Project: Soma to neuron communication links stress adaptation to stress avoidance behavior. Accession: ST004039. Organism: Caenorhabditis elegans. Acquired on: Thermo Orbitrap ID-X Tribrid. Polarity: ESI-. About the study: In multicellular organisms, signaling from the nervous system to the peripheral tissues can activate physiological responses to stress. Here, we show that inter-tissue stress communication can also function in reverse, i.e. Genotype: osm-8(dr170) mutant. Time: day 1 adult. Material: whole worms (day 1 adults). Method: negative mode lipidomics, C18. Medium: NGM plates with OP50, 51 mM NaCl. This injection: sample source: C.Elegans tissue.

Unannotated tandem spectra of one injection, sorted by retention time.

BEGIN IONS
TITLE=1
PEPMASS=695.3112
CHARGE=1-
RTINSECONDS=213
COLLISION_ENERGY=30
95.8881 29
139.0527 24
180.2114 23
183.1037 25
653.3024 29
695.3120 999
END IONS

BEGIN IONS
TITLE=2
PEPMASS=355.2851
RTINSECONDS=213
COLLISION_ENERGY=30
59.0138 292
297.2460 214
300.2157 201
355.2806 999
END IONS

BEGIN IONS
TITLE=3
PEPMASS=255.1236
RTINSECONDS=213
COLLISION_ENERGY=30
87.0088 999
END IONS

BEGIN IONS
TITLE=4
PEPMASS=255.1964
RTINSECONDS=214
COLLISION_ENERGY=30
87.0087 49
255.1964 999
END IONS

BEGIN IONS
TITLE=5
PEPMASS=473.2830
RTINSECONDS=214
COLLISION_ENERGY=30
59.0139 97
97.0662 31
203.9181 25
473.2825 999
END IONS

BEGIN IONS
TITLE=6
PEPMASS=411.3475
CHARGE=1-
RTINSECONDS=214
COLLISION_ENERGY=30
59.0139 184
62.1525 70
75.7674 79
393.3388 147
411.3528 999
END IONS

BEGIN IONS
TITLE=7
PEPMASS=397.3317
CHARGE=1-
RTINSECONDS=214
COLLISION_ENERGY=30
59.0140 241
163.2114 132
199.8826 137
339.2886 230
397.3359 999
END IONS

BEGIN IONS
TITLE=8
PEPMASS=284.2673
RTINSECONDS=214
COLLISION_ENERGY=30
59.0139 133
121.8593 85
284.2666 999
END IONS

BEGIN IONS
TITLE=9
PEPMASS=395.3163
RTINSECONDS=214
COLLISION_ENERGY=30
59.0137 375
61.9882 284
189.1595 235
395.3137 999
END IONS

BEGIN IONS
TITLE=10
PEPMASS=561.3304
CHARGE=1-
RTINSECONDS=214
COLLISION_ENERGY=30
61.9886 105
269.2486 999
501.0746 294
561.3326 223
END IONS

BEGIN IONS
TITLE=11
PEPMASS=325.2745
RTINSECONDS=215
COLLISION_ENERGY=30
52.9334 145
281.2127 140
281.2490 192
325.2778 999
END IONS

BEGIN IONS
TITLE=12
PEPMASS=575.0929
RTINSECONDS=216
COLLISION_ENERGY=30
158.0316 130
270.2533 189
283.2678 112
284.9738 999
353.0377 878
417.3608 137
END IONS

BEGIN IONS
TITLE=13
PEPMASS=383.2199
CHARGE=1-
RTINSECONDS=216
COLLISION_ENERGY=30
90.8622 200
105.8490 215
302.2203 999
342.6808 217
END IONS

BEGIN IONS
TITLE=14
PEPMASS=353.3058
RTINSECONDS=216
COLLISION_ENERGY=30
51.0148 539
87.0091 999
231.9929 605
END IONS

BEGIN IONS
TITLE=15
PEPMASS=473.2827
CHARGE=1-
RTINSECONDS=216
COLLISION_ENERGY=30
59.0137 944
61.9883 999
73.9098 708
403.7597 717
END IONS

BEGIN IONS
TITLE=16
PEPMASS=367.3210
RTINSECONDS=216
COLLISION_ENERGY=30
78.9461 252
242.8872 195
261.2955 178
355.7275 204
367.3252 999
END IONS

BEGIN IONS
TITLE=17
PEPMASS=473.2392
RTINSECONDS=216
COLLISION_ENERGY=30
57.0344 313
59.0137 999
112.9859 225
226.9664 254
END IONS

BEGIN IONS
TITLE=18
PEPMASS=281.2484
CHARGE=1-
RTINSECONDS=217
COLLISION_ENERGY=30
281.1411 6
281.1820 12
281.2486 999
281.3304 7
END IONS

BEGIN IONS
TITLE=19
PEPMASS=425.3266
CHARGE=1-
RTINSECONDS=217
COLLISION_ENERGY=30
59.0138 999
98.1148 368
104.0776 381
150.9891 462
END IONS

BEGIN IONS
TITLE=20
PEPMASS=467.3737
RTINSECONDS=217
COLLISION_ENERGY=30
59.0137 74
64.0379 41
189.0415 40
196.0388 109
269.2486 340
270.2519 999
270.2869 75
449.3660 64
467.3747 532
END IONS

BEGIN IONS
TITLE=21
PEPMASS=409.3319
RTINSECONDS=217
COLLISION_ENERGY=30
70.8542 104
73.3953 107
95.1984 109
409.3362 999
END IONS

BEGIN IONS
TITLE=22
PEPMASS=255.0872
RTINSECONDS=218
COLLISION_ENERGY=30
255.1257 6
255.1622 7
255.1970 108
255.2324 999
255.2598 16
END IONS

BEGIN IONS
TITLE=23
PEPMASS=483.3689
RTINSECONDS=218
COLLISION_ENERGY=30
59.0139 999
62.5814 640
71.3342 519
79.6715 562
95.1896 646
423.3847 819
END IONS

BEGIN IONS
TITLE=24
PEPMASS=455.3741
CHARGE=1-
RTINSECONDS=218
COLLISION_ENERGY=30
58.9940 278
59.0138 927
421.3019 316
421.3694 694
437.3636 999
447.5431 278
455.3714 527
END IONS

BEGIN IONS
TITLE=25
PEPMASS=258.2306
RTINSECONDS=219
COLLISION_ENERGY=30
59.0139 614
87.0089 999
87.2872 353
99.0452 465
END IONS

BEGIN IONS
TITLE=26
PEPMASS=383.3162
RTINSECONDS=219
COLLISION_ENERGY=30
59.0139 183
257.2278 243
301.2169 999
339.2351 158
END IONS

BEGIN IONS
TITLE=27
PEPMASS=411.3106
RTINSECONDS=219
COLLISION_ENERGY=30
59.0139 999
227.1164 538
247.9828 428
351.3766 474
371.1689 429
393.3372 818
END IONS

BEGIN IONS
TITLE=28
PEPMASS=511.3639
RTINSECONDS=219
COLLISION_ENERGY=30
59.0138 406
89.9809 159
427.0736 253
451.3824 211
495.1397 999
496.1414 268
END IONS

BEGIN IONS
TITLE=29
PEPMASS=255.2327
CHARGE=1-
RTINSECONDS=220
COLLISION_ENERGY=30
87.0087 5
255.2326 999
END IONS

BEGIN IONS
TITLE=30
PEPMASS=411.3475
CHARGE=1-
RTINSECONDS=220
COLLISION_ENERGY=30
59.0137 85
59.9107 46
393.3388 97
411.3510 999
END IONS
